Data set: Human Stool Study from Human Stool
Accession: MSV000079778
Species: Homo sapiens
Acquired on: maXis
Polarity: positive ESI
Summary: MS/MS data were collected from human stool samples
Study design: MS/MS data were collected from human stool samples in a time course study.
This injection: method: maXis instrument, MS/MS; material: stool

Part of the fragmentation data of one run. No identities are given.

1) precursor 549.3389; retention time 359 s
m_z <- c(227.1484, 299.1730, 299.2319, 300.1799, 301.1858, 424.2554, 425.2606, 426.2673, 427.2810, 547.3603, 549.3388)
int <- c(4, 53, 5, 100, 28, 16, 19, 10, 5, 4, 32)

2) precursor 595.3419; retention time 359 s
m_z <- c(120.0787, 166.0832, 285.1611, 301.1555, 302.1598, 303.1624, 341.1022, 344.1746, 345.1774, 346.1785, 355.1728, 392.6758, 428.2494, 467.2258, 468.2446, 469.2471, 470.2617, 470.3178, 471.2632, 472.2738, 593.3262, 595.3424)
int <- c(13, 13, 21, 21, 21, 25, 15, 19, 88, 22, 13, 15, 56, 16, 16, 14, 100, 20, 22, 14, 19, 86)

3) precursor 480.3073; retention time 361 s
m_z <- c(380.3298, 382.3426, 383.3465, 384.3478, 400.3521)
int <- c(3, 100, 35, 12, 9)

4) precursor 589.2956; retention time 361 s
m_z <- c(168.0996, 180.1012, 194.1158, 269.1311, 284.1456, 296.1674, 297.1172, 299.1326, 299.1709, 301.1475, 343.1531, 344.1712, 414.1786, 463.2091, 464.2150, 465.2203, 466.2281, 467.2330, 468.2383, 580.6824, 587.3113, 589.2971)
int <- c(19, 12, 9, 9, 10, 9, 18, 29, 17, 14, 10, 15, 9, 15, 54, 49, 100, 45, 11, 10, 12, 27)

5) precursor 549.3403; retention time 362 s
m_z <- c(299.1733, 300.1812, 301.1849, 302.1875, 424.2562, 425.2625, 426.2689, 549.3393)
int <- c(47, 100, 22, 3, 15, 17, 9, 27)

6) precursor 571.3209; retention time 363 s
m_z <- c(132.1255, 148.0761, 160.0781, 255.1384, 295.1425, 300.1792, 321.1610, 322.1604, 323.1690, 332.2002, 365.2780, 378.2954, 424.6519, 425.2556, 446.2438, 447.2447, 448.2518, 449.2484, 464.2117, 516.1783, 569.3178, 571.3272)
int <- c(19, 36, 22, 21, 23, 21, 45, 100, 48, 19, 23, 18, 19, 23, 54, 51, 53, 19, 21, 20, 19, 71)

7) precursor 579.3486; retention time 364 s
m_z <- c(120.0780, 126.0895, 180.1010, 209.1172, 255.1486, 256.1447, 289.1537, 299.1680, 300.1793, 315.1774, 329.1841, 343.1267, 422.2405, 423.2486, 424.2557, 454.2703, 455.2752, 456.2824, 470.2646, 547.3261, 549.3337, 577.3270)
int <- c(16, 14, 12, 12, 16, 20, 12, 16, 37, 15, 39, 13, 100, 57, 22, 14, 48, 13, 12, 38, 16, 16)

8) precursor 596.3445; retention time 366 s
m_z <- c(126.0933, 166.0891, 168.1035, 180.0997, 287.1809, 299.1332, 301.1425, 304.1719, 344.1665, 345.1767, 346.1843, 378.0715, 467.2340, 468.2382, 469.2476, 470.2607, 471.2634, 472.2587, 560.2339, 593.3266, 594.3217, 596.3491)
int <- c(13, 22, 15, 17, 12, 13, 15, 10, 17, 55, 12, 11, 11, 24, 13, 100, 37, 14, 10, 31, 15, 29)

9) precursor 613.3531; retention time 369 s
m_z <- c(110.0755, 126.0883, 138.0909, 166.0883, 180.1006, 181.1053, 235.1336, 241.1530, 294.1889, 303.1575, 306.1817, 315.1649, 329.1521, 343.1541, 345.1717, 378.2032, 379.1818, 416.2305, 468.2431, 469.2456, 486.2554, 593.3345)
int <- c(8, 6, 6, 8, 100, 13, 5, 5, 5, 7, 5, 7, 5, 5, 7, 5, 5, 5, 11, 11, 7, 9)

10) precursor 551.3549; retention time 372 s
m_z <- c(126.0899, 166.0851, 180.0996, 227.1519, 241.1692, 285.1558, 299.1746, 300.1810, 301.1876, 302.1932, 303.1889, 424.2563, 425.2638, 426.2729, 427.2755, 428.2816, 549.3393, 551.3565)
int <- c(7, 4, 4, 3, 4, 4, 60, 99, 89, 17, 5, 16, 23, 100, 29, 6, 29, 56)

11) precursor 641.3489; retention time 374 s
m_z <- c(150.0901, 164.0692, 168.1021, 179.0901, 180.1013, 210.1101, 215.1349, 273.1561, 274.1564, 275.1708, 291.1692, 292.1720, 293.1831, 303.1807, 314.1433, 344.1645, 345.1691, 349.1303, 439.2132, 471.2644, 484.2386, 621.2889)
int <- c(36, 20, 76, 21, 18, 61, 21, 41, 21, 43, 100, 28, 57, 22, 20, 25, 22, 18, 20, 27, 28, 19)

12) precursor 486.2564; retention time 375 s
m_z <- c(145.1006, 161.1313, 173.1303, 180.1004, 182.0801, 255.2122, 273.1199, 273.2189, 285.1227, 301.1515, 329.1480, 330.1527, 345.1403, 346.1490, 361.1736, 362.1749, 383.2894, 412.3198, 426.2383, 430.3269, 472.3360, 486.2564)
int <- c(9, 17, 10, 17, 19, 17, 15, 46, 10, 22, 21, 9, 25, 28, 77, 24, 24, 37, 14, 88, 12, 100)

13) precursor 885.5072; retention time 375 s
m_z <- c(249.1234, 263.1469, 291.1296, 303.1724, 343.1635, 466.2406, 468.2480, 510.2558, 516.2298, 591.3205, 592.3118, 594.2713, 595.3005, 596.3395, 617.3234, 618.3192, 631.2593, 711.2334, 760.4282, 761.4257, 883.4926, 885.5046)
int <- c(6, 6, 7, 9, 11, 6, 14, 6, 6, 8, 6, 6, 7, 6, 7, 6, 6, 7, 19, 8, 21, 100)

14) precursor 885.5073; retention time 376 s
m_z <- c(120.0816, 155.0687, 201.1635, 217.1174, 255.1043, 301.1461, 343.1695, 344.1663, 405.1592, 409.1983, 468.2442, 470.2574, 591.3219, 593.3213, 595.3477, 634.3134, 635.3352, 686.4114, 760.4290, 761.4244, 883.4866, 885.5037)
int <- c(7, 4, 4, 5, 4, 4, 9, 5, 5, 4, 6, 4, 4, 4, 5, 4, 6, 4, 18, 6, 5, 100)

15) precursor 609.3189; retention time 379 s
m_z <- c(125.0380, 130.0651, 136.0750, 152.0744, 166.0805, 180.1006, 201.0606, 209.1352, 227.0684, 287.1374, 288.1406, 301.1516, 303.1684, 305.1767, 311.0847, 337.0698, 361.1666, 464.2204, 466.2270, 468.2442, 540.2135, 593.3344)
int <- c(19, 22, 20, 18, 19, 100, 19, 21, 18, 40, 21, 42, 19, 33, 26, 21, 26, 19, 28, 32, 19, 26)

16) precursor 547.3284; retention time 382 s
m_z <- c(110.0717, 126.0871, 168.1008, 217.1326, 229.1520, 255.1474, 256.1481, 291.1382, 299.1712, 300.1802, 344.1949, 345.1904, 377.1037, 422.2417, 423.2443, 424.2475, 425.2703, 445.1469, 529.1686, 545.2884, 545.3376, 547.3258)
int <- c(17, 20, 18, 17, 30, 67, 20, 17, 36, 49, 20, 15, 19, 100, 31, 20, 24, 17, 17, 17, 35, 36)

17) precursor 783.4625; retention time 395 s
m_z <- c(180.1029, 191.1217, 207.1124, 219.0879, 235.1039, 303.1812, 316.1998, 317.2013, 332.1872, 333.1982, 334.2124, 335.2211, 336.2289, 349.1755, 350.1770, 360.1891, 361.1935, 370.1725, 473.2921, 491.2836, 492.2870, 493.3058)
int <- c(17, 24, 31, 17, 18, 13, 100, 15, 20, 15, 23, 24, 13, 86, 28, 72, 17, 17, 16, 50, 20, 15)

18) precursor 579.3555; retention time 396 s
m_z <- c(110.0722, 115.0222, 122.0717, 123.0790, 124.0868, 130.0485, 149.0819, 154.0437, 167.0927, 180.0992, 201.1246, 253.1090, 257.1603, 279.2316, 281.1046, 282.1096, 283.1213, 356.1232, 374.1414, 561.3400, 577.3467, 579.3568)
int <- c(19, 19, 100, 36, 52, 16, 69, 14, 35, 17, 15, 20, 39, 17, 28, 15, 51, 16, 15, 34, 18, 34)

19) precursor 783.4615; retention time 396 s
m_z <- c(180.1020, 191.1189, 207.1137, 235.1109, 293.1859, 303.1643, 316.2017, 317.2013, 324.1184, 332.1930, 333.1948, 334.2145, 349.1736, 350.1774, 360.1931, 366.2010, 470.2717, 473.2756, 491.2837, 545.5822, 595.3431, 747.4092)
int <- c(50, 15, 19, 19, 13, 15, 99, 31, 15, 29, 23, 29, 100, 16, 50, 17, 12, 11, 37, 11, 23, 17)

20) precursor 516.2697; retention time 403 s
m_z <- c(152.1051, 166.0870, 168.1016, 180.1030, 207.1312, 268.1058, 274.1214, 293.1853, 299.1535, 310.1900, 345.1451, 346.1448, 359.1562, 360.1606, 361.1744, 373.1966, 424.2225, 484.2482, 485.2479, 486.2470, 514.3152, 514.3484)
int <- c(18, 16, 11, 18, 13, 11, 12, 11, 13, 12, 100, 38, 37, 12, 11, 12, 12, 78, 20, 15, 15, 12)

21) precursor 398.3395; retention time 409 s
m_z <- c(105.0688, 115.0614, 115.9608, 151.1544, 157.0965, 158.9505, 159.1185, 171.0979, 187.0403, 209.1308, 217.2034, 237.1245, 269.1866, 290.8744, 304.2184, 315.1740, 321.1161, 337.1793, 339.2156, 364.1437, 375.9395, 398.3405)
int <- c(7, 5, 5, 5, 5, 5, 7, 7, 5, 5, 6, 5, 7, 4, 5, 5, 5, 5, 5, 4, 5, 100)

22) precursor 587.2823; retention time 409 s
m_z <- c(116.0742, 177.1155, 180.1003, 196.1032, 255.1477, 259.1871, 275.0997, 283.1109, 286.1241, 297.1279, 299.1370, 333.2540, 337.1225, 343.1280, 366.3737, 442.2021, 462.1987, 464.2098, 569.2656, 584.2567, 585.2685, 587.2823)
int <- c(17, 16, 20, 16, 38, 15, 21, 17, 22, 19, 57, 16, 16, 19, 15, 16, 18, 16, 17, 18, 27, 100)

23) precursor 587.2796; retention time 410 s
m_z <- c(110.0719, 180.0950, 181.1179, 255.1176, 271.1327, 287.1367, 288.1455, 297.1219, 298.1247, 299.1352, 300.1387, 301.1479, 343.1255, 344.1341, 349.1028, 361.2057, 447.2384, 465.2201, 540.2413, 570.2820, 585.3305, 587.2881)
int <- c(15, 11, 12, 11, 16, 13, 18, 23, 14, 100, 19, 11, 28, 13, 11, 11, 12, 15, 15, 14, 14, 54)

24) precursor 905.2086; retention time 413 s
m_z <- c(118.0873, 120.0835, 142.1243, 150.0591, 184.1103, 187.1463, 204.0888, 211.1555, 212.1005, 215.1392, 216.1403, 289.1547, 302.1750, 418.1830, 495.2320, 539.3141, 545.1926, 549.1635, 595.3344, 596.3364, 783.7777, 890.4533)
int <- c(11, 29, 11, 17, 14, 42, 14, 11, 54, 100, 23, 13, 38, 17, 12, 12, 11, 12, 13, 11, 11, 13)

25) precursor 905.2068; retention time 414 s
m_z <- c(120.0785, 121.0849, 126.0543, 136.0772, 185.0938, 204.0880, 212.1042, 213.1671, 215.1367, 216.1406, 233.1318, 284.1506, 302.1686, 303.1274, 325.1836, 375.1924, 482.1680, 484.2180, 595.3524, 606.2395, 696.2888, 902.3628)
int <- c(16, 16, 26, 17, 13, 15, 20, 13, 100, 26, 12, 13, 29, 16, 13, 12, 11, 13, 23, 16, 12, 16)

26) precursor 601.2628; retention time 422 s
m_z <- c(124.0777, 126.0947, 150.0908, 165.0602, 166.0838, 243.1154, 244.1377, 255.1187, 269.0504, 272.0995, 272.1404, 285.1199, 286.1267, 297.1270, 297.7455, 299.1387, 300.1435, 301.1203, 301.1518, 314.1478, 393.0295, 599.4279)
int <- c(5, 7, 5, 6, 6, 6, 6, 6, 5, 5, 7, 16, 5, 5, 5, 100, 22, 5, 11, 6, 5, 5)

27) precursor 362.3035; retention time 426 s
m_z <- c(91.0547, 91.0741, 119.0829, 121.1044, 129.0665, 135.1155, 149.0888, 160.0599, 181.9052, 212.1183, 213.1560, 223.0868, 230.1394, 251.1180, 264.8218, 270.2409, 271.2463, 289.1747, 337.0673, 345.1743, 360.2618, 362.3026)
int <- c(12, 7, 7, 7, 7, 7, 8, 7, 7, 8, 7, 10, 8, 7, 7, 100, 12, 8, 7, 11, 9, 73)

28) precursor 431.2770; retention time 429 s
m_z <- c(126.0919, 135.1058, 151.0762, 158.0828, 159.1167, 173.1293, 183.0734, 184.1150, 185.1255, 207.0997, 249.0302, 261.1441, 265.1780, 293.9141, 297.2381, 323.1567, 335.0853, 344.2215, 356.1743, 373.2617, 405.2366, 431.2767)
int <- c(18, 16, 16, 16, 21, 17, 16, 18, 16, 18, 17, 24, 17, 16, 17, 19, 17, 16, 20, 16, 23, 100)

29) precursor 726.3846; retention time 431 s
m_z <- c(120.0824, 291.1136, 344.1745, 370.1957, 433.1926, 440.1899, 469.2553, 476.2149, 518.1346, 541.2794, 542.2916, 547.2690, 565.2878, 567.2720, 583.2850, 584.2914, 595.3603, 601.3051, 602.2932, 690.3535, 709.3807, 726.3860)
int <- c(23, 23, 22, 17, 20, 19, 22, 18, 19, 33, 26, 20, 22, 18, 56, 22, 25, 49, 28, 32, 20, 100)

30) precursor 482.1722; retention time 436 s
m_z <- c(119.0829, 149.0939, 201.0860, 215.0990, 239.1008, 268.1247, 269.1261, 270.1009, 270.1378, 271.1460, 272.1500, 298.1354, 335.1860, 340.1092, 353.1964, 385.1832, 392.1392, 404.1446, 422.1496, 464.1601, 480.1525, 482.1748)
int <- c(13, 12, 20, 16, 12, 18, 12, 16, 75, 47, 15, 12, 19, 17, 12, 23, 19, 12, 12, 18, 29, 100)

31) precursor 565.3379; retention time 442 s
m_z <- c(122.0959, 148.0776, 150.0922, 166.0892, 229.1260, 245.1633, 247.1804, 271.1406, 273.1592, 274.1608, 275.1767, 276.1742, 281.1084, 291.1694, 292.1723, 309.1729, 315.1727, 316.1678, 421.2332, 422.2510, 440.2541, 565.3463)
int <- c(64, 33, 57, 14, 13, 33, 22, 18, 77, 19, 26, 14, 15, 100, 41, 26, 14, 16, 22, 21, 21, 14)

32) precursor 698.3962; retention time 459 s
m_z <- c(141.0553, 162.1012, 221.1438, 229.1515, 280.0742, 286.1456, 299.1415, 308.1220, 309.1241, 343.1311, 351.1305, 373.0932, 399.0029, 413.2640, 414.2689, 415.2730, 437.2022, 445.2209, 453.3276, 458.3250, 465.1420, 621.8387)
int <- c(12, 10, 14, 17, 11, 13, 11, 50, 11, 14, 10, 10, 10, 100, 49, 10, 11, 13, 11, 10, 17, 11)

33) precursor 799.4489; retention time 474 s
m_z <- c(355.2600, 356.2596, 373.2727, 374.2800, 387.1902, 391.2823, 392.2836, 409.1727, 410.1763, 411.2533, 413.2641, 414.2663, 431.2722)
int <- c(8, 3, 14, 6, 3, 20, 8, 69, 13, 3, 100, 7, 5)

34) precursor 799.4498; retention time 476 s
m_z <- c(309.2580, 337.2522, 355.2636, 373.2722, 374.2769, 391.2832, 392.2882, 409.1735, 409.2342, 410.1755, 411.2512, 412.2527, 413.2649, 414.2679)
int <- c(4, 4, 10, 16, 5, 27, 5, 56, 3, 9, 14, 4, 100, 10)

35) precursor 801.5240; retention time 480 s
m_z <- c(391.2811, 409.1741, 410.1805, 411.2501, 412.2534, 413.2649, 414.2682)
int <- c(3, 5, 3, 100, 29, 69, 18)

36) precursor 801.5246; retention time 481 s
m_z <- c(409.1739, 411.2499, 411.3089, 412.2528, 413.2635, 414.2675, 415.2694, 437.1924)
int <- c(3, 100, 4, 32, 75, 16, 5, 7)

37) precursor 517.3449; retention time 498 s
m_z <- c(101.0693, 128.0703, 142.9880, 237.0579, 246.2399, 264.2651, 281.1059, 317.1246, 323.1279, 325.1134, 339.2203, 357.2929, 373.6879, 393.1869, 395.2076, 435.8194, 451.2409, 481.3433, 499.3289, 515.3582, 515.3680, 517.3511)
int <- c(18, 18, 18, 21, 20, 34, 17, 18, 18, 17, 19, 24, 17, 18, 18, 21, 18, 17, 25, 32, 29, 100)

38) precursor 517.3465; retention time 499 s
m_z <- c(144.0738, 164.1088, 176.1314, 179.0399, 194.1886, 244.1077, 244.2133, 249.1302, 279.1362, 332.2200, 362.9302, 381.1811, 382.2188, 431.2375, 449.2620, 481.2776, 483.2419, 497.2487, 497.3170, 499.3394, 515.3289, 517.3499)
int <- c(12, 12, 11, 11, 12, 12, 12, 12, 13, 12, 12, 11, 11, 17, 12, 15, 11, 12, 12, 13, 18, 100)

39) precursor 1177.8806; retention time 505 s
m_z <- c(339.2672, 357.2770, 358.2809, 359.2834, 375.2871, 376.2906, 785.5905, 786.5920, 787.5999)
int <- c(9, 100, 33, 3, 20, 5, 13, 8, 3)

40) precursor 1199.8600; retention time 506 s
m_z <- c(155.0655, 413.2630, 414.2647, 415.2787, 416.2842, 417.2866, 419.1823, 433.2942, 807.5678, 808.5712)
int <- c(4, 19, 3, 100, 24, 5, 3, 10, 16, 8)

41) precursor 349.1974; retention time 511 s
m_z <- c(59.9836, 107.0852, 123.0459, 131.0477, 139.0522, 147.0807, 147.1182, 149.0574, 156.0689, 163.0728, 173.1003, 179.1808, 228.0873, 241.8798, 243.2110, 247.1159, 252.1241, 253.1173, 285.1870, 298.1156, 318.6767, 349.1973)
int <- c(6, 7, 19, 6, 7, 9, 9, 8, 6, 7, 6, 7, 7, 6, 7, 8, 7, 8, 7, 6, 7, 100)

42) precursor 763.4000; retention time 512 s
m_z <- c(129.1026, 303.1149, 341.3798, 349.1970, 350.2009, 371.1800, 389.1971, 437.1908, 438.1948, 438.2816, 439.2058, 440.2775)
int <- c(3, 4, 3, 100, 27, 3, 3, 89, 35, 4, 11, 3)

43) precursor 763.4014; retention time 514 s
m_z <- c(120.0784, 181.1204, 253.0674, 277.1781, 299.1374, 303.1204, 303.2000, 349.1976, 349.2452, 350.1973, 351.2032, 352.2105, 367.1647, 371.1780, 376.6714, 437.1916, 438.1921, 440.2167, 511.2479, 566.3058, 593.3279, 729.3835)
int <- c(5, 4, 4, 6, 5, 6, 5, 83, 8, 19, 7, 6, 4, 7, 4, 100, 31, 6, 5, 5, 5, 4)

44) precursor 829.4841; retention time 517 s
m_z <- c(119.0901, 133.1061, 263.1233, 268.2652, 299.2568, 300.2618, 306.9843, 413.2639, 414.2841, 415.2872, 416.2962, 422.2666, 437.1924, 438.1978, 439.1995, 440.2743)
int <- c(3, 3, 4, 4, 14, 4, 4, 5, 3, 4, 4, 5, 100, 31, 8, 7)

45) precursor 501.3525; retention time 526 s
m_z <- c(109.1024, 149.1338, 163.1506, 173.9975, 180.9658, 185.0125, 222.1352, 246.1997, 254.1095, 261.1604, 262.0381, 299.3222, 335.2603, 361.1384, 374.1942, 433.2263, 449.3126, 463.0651, 481.1479, 498.2273, 499.3365, 501.3521)
int <- c(23, 15, 17, 15, 16, 17, 15, 15, 15, 16, 15, 17, 14, 17, 17, 17, 16, 18, 14, 16, 16, 100)

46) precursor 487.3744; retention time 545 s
m_z <- c(146.1067, 161.1709, 165.0993, 166.0934, 189.1700, 199.1201, 215.1953, 219.1351, 227.1504, 248.1228, 255.2067, 259.1722, 276.1454, 292.0891, 305.1029, 349.1772, 351.2939, 355.0855, 378.7464, 427.2391, 468.2675, 487.3720)
int <- c(5, 6, 5, 5, 6, 5, 7, 6, 6, 6, 9, 5, 5, 6, 6, 6, 5, 6, 5, 5, 5, 100)

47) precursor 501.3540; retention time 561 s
m_z <- c(109.0628, 120.0829, 130.0667, 149.1328, 157.0291, 165.0882, 184.0798, 196.2078, 198.9693, 210.2265, 242.1275, 254.9591, 278.1776, 287.1167, 297.1318, 335.2198, 337.2684, 429.2343, 459.2408, 485.3170, 499.3722, 501.3548)
int <- c(19, 11, 11, 10, 10, 12, 10, 9, 13, 11, 12, 12, 9, 9, 10, 10, 19, 11, 13, 11, 62, 100)

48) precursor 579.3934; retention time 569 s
m_z <- c(79.9097, 136.0753, 207.0942, 278.3470, 292.0556, 293.2099, 309.1372, 309.1738, 309.2089, 310.1804, 319.2597, 327.1827, 328.1895, 337.3235, 343.1620, 343.2047, 345.1938, 346.2021, 470.3955, 475.1475, 577.3954, 579.3872)
int <- c(11, 11, 11, 11, 14, 59, 12, 59, 12, 16, 11, 100, 15, 11, 12, 12, 85, 24, 12, 11, 11, 35)

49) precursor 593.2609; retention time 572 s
m_z <- c(180.1029, 256.0869, 293.2103, 299.1383, 300.1357, 308.1255, 309.1267, 321.2337, 322.2693, 323.1502, 325.2130, 326.1450, 326.2156, 327.1811, 327.2290, 329.1082, 343.1573, 344.1605, 443.3502, 466.2212, 591.3664, 593.2578)
int <- c(36, 9, 25, 100, 10, 39, 10, 11, 14, 22, 35, 11, 10, 12, 13, 9, 22, 11, 12, 10, 15, 74)

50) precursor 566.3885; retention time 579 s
m_z <- c(109.1019, 121.1064, 130.0509, 156.0469, 165.0910, 166.0964, 167.0948, 189.0874, 205.1226, 215.1284, 277.2039, 293.2063, 294.2130, 295.2171, 310.1689, 311.1989, 327.1821, 345.1295, 345.2007, 427.3549, 428.3611, 470.3736)
int <- c(5, 4, 4, 4, 100, 11, 5, 4, 6, 4, 5, 24, 14, 7, 4, 4, 4, 4, 4, 10, 4, 4)

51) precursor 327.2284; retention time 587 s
m_z <- c(105.0670, 109.1017, 116.0038, 119.0854, 119.1071, 133.1081, 134.9334, 135.1089, 146.9926, 147.1107, 149.1258, 156.0198, 171.1268, 179.0271, 181.0220, 267.0235, 284.1307, 285.1905, 298.7896, 307.2043, 325.2103, 327.2267)
int <- c(12, 15, 11, 11, 13, 11, 12, 13, 12, 11, 11, 11, 13, 11, 12, 12, 12, 11, 14, 11, 24, 100)

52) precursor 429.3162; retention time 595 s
m_z <- c(107.0868, 109.1018, 115.0376, 119.0862, 139.1098, 147.1173, 149.0944, 151.0740, 159.1180, 161.1344, 163.1465, 187.1494, 229.1555, 243.2045, 271.2021, 273.2224, 281.2144, 287.2033, 289.2152, 299.2396, 337.2758, 429.3173)
int <- c(7, 8, 14, 9, 7, 12, 8, 9, 12, 11, 8, 8, 7, 7, 12, 11, 7, 12, 16, 10, 8, 100)

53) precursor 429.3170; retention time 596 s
m_z <- c(95.0870, 115.0680, 119.0864, 143.1144, 145.1005, 147.1162, 149.1006, 149.1307, 151.0753, 161.0924, 161.1339, 165.0925, 173.1354, 187.1474, 189.1310, 251.1758, 253.1940, 281.2247, 289.2124, 299.2390, 337.2660, 429.3160)
int <- c(13, 9, 8, 9, 10, 10, 15, 11, 11, 13, 12, 14, 10, 16, 12, 10, 17, 9, 16, 14, 11, 100)

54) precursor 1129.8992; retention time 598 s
m_z <- c(149.1325, 163.1483, 195.1374, 209.1536, 223.1684, 249.1853, 263.1997, 323.2729, 341.2834, 342.2860, 359.2949, 360.2977, 361.3011)
int <- c(4, 4, 4, 3, 3, 3, 3, 5, 15, 4, 100, 25, 4)

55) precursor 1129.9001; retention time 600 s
m_z <- c(149.1324, 169.1228, 195.1382, 209.1533, 223.1689, 245.2248, 249.1840, 323.2725, 341.2840, 342.2868, 359.2951, 360.2978, 361.3015)
int <- c(4, 3, 4, 4, 4, 3, 3, 5, 14, 5, 100, 25, 4)

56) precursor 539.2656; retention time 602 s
m_z <- c(181.0677, 241.1734, 254.0964, 273.1175, 274.1209, 275.1587, 291.1308, 301.1403, 309.1288, 415.2570, 421.2419, 433.2595, 451.2075, 462.2257, 466.2336, 466.2858, 480.2501, 481.2529, 510.2198, 524.2405, 537.3610, 539.2651)
int <- c(1, 1, 1, 1, 1, 1, 1, 1, 1, 1, 1, 1, 1, 1, 1, 1, 8, 3, 1, 1, 1, 100)

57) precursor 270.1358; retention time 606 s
m_z <- c(150.1349, 183.0910, 188.0824, 189.0905, 190.0965, 194.0830, 195.0895, 196.0974, 197.0995, 202.1015, 203.1052, 204.1105, 205.1224, 210.1144, 211.1198, 215.1015, 217.1207, 219.1223, 229.1199, 231.1194, 240.1243, 241.1270)
int <- c(7, 11, 19, 11, 8, 9, 36, 25, 9, 14, 49, 8, 13, 100, 11, 6, 23, 10, 7, 16, 56, 8)

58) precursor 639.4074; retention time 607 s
m_z <- c(142.0487, 205.1566, 227.0805, 307.2382, 319.2244, 325.2080, 326.1694, 339.3017, 341.2094, 343.2187, 345.2325, 363.2117, 364.2122, 365.1362, 365.2196, 367.3242, 370.1391, 397.1709, 457.2791, 534.8329, 583.2873, 639.4058)
int <- c(5, 5, 5, 6, 11, 8, 6, 7, 6, 10, 5, 63, 18, 7, 5, 7, 5, 6, 5, 6, 5, 100)

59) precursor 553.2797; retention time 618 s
m_z <- c(109.1066, 185.0153, 218.1275, 251.1612, 253.1998, 299.1863, 314.6841, 323.2572, 337.1843, 436.2687, 450.4148, 453.2617, 481.2556, 508.2655, 509.2573, 509.3682, 535.2656, 536.2808, 539.3763, 540.7748, 551.3549, 553.2800)
int <- c(6, 5, 7, 7, 5, 5, 6, 6, 9, 5, 5, 6, 5, 5, 6, 5, 6, 9, 6, 5, 40, 100)

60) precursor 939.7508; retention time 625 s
m_z <- c(339.2198, 340.2229, 357.2310, 358.2344, 375.2428, 639.4871, 640.4891, 641.4923)
int <- c(21, 6, 38, 7, 18, 100, 38, 9)

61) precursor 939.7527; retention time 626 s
m_z <- c(339.2203, 340.2232, 357.2308, 358.2331, 375.2412, 376.2458, 639.4883, 640.4901, 641.4919)
int <- c(20, 4, 39, 7, 15, 5, 100, 40, 9)

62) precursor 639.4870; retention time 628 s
m_z <- c(313.2686, 319.2383, 321.2080, 322.2136, 323.2536, 327.2254, 337.1899, 337.2241, 339.2201, 340.2234, 340.2732, 341.2086, 342.2111, 343.2179, 357.2294, 358.2336, 359.2346, 363.2960, 373.2267, 375.2409, 376.2448, 639.4844)
int <- c(7, 4, 22, 9, 4, 4, 4, 6, 95, 18, 4, 14, 6, 8, 100, 21, 6, 4, 4, 32, 8, 22)

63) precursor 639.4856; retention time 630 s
m_z <- c(184.0710, 319.2362, 321.2091, 321.2433, 324.2576, 337.1938, 338.2671, 339.1565, 339.2199, 340.2220, 341.2057, 343.2230, 345.2260, 357.2298, 357.2854, 358.2316, 359.2273, 373.2260, 375.2392, 376.2370, 377.2525, 639.4847)
int <- c(4, 5, 16, 8, 5, 5, 5, 5, 67, 15, 8, 12, 4, 100, 4, 26, 4, 7, 40, 8, 5, 28)
